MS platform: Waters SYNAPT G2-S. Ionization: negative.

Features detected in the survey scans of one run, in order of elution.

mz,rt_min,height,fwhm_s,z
455.308,9.36,6.9e5,16,1
325.180,9.36,5.6e5,20,1
509.278,9.36,4.0e5,16,1
525.273,9.36,5.1e4,16,1
523.293,9.36,4.4e4,24,1
600.306,9.36,3.4e4,20,1
562.303,9.36,3.1e4,28,-
445.215,9.36,2.5e4,16,1
502.283,9.36,2.0e4,16,-
475.254,9.36,1.8e4,16,-
494.279,9.36,1.4e4,12,-
585.293,9.36,8.6e3,16,-
415.168,9.36,8.4e3,16,-
393.166,9.36,6.6e3,16,-
577.265,9.36,6.4e3,20,-
293.209,9.44,5.2e4,16,-
511.258,9.44,3.6e4,16,-
522.274,9.44,3.4e4,16,-
269.209,9.44,1.1e4,16,-
349.236,9.44,7.9e3,28,-
362.200,9.44,6.6e3,59,-
467.270,9.50,2.4e5,16,1
481.291,9.50,3.4e4,23,1
337.201,9.50,3.0e4,16,-
570.294,9.50,1.8e4,16,1
433.208,9.50,7.1e3,12,-
680.364,9.50,6.6e3,12,-
497.279,9.57,4.8e4,20,1
480.301,9.57,4.3e4,15,-
291.194,9.57,1.7e4,36,-
433.229,9.57,1.1e4,15,1
305.209,9.57,7.1e3,31,-
493.285,9.63,2.6e5,16,1
471.303,9.63,1.7e5,16,1
469.287,9.63,1.0e5,12,-
551.289,9.63,9.1e4,16,1
539.289,9.63,7.7e4,16,1
673.381,9.63,2.6e4,28,1
673.343,9.63,2.4e4,16,1
500.269,9.63,2.4e4,36,1
381.224,9.63,1.7e4,16,1
307.191,9.63,1.6e4,20,1
415.219,9.63,1.5e4,12,-
479.275,9.63,1.2e4,20,-
593.208,9.63,6.4e3,12,-
455.309,9.69,5.6e5,15,1
339.196,9.69,4.1e5,16,1
438.255,9.69,3.3e5,16,1
599.308,9.69,1.2e5,15,-
303.196,9.69,1.2e5,20,1
464.273,9.69,9.6e4,20,-
524.269,9.69,4.2e4,28,-
361.197,9.69,3.3e4,55,-
608.308,9.69,3.1e4,12,1
483.304,9.69,2.9e4,15,1
723.364,9.69,2.0e4,15,1
489.268,9.69,1.3e4,12,-
554.278,9.69,9.1e3,20,-
592.314,9.69,8.9e3,15,-
459.230,9.69,8.7e3,36,-
713.336,9.69,7.9e3,15,1
476.270,9.77,8.7e5,16,-
471.340,9.77,1.5e5,12,1
279.230,9.77,3.0e4,16,-
461.259,9.77,2.1e4,16,-
753.367,9.77,1.8e4,20,1
601.399,9.77,1.2e4,16,-
683.327,9.77,9.6e3,20,1
539.325,9.77,9.1e3,20,-
612.318,9.77,8.0e3,15,1
701.336,9.77,7.6e3,20,1
564.320,9.83,5.7e5,16,1
295.224,9.83,3.4e5,16,1
504.301,9.83,3.3e5,16,1
553.304,9.83,9.1e4,16,1
636.248,9.83,7.2e4,16,-
814.541,9.83,5.0e4,24,-
363.211,9.83,1.5e4,20,-
277.214,9.83,1.3e4,16,-
566.308,9.83,1.2e4,12,-
417.213,9.83,7.0e3,28,-
430.289,9.90,7.5e4,12,-
614.319,9.90,7.2e4,16,1
697.342,9.90,3.5e4,16,1
535.295,9.90,3.4e4,16,1
453.292,9.90,3.4e4,20,-
485.319,9.90,2.8e4,12,-
751.352,9.90,1.0e4,20,1
565.304,9.90,9.0e3,20,-
343.223,9.90,8.0e3,44,-
807.377,9.90,7.3e3,24,1
624.340,9.90,7.2e3,16,-
455.309,9.96,8.3e5,16,1
511.295,9.96,3.9e5,12,1
297.240,9.96,1.5e5,12,1
293.209,9.96,1.3e5,16,-
471.304,9.96,6.4e4,16,-
633.388,9.96,2.6e4,23,-
473.319,9.96,2.5e4,12,-
611.218,9.96,2.0e4,12,-
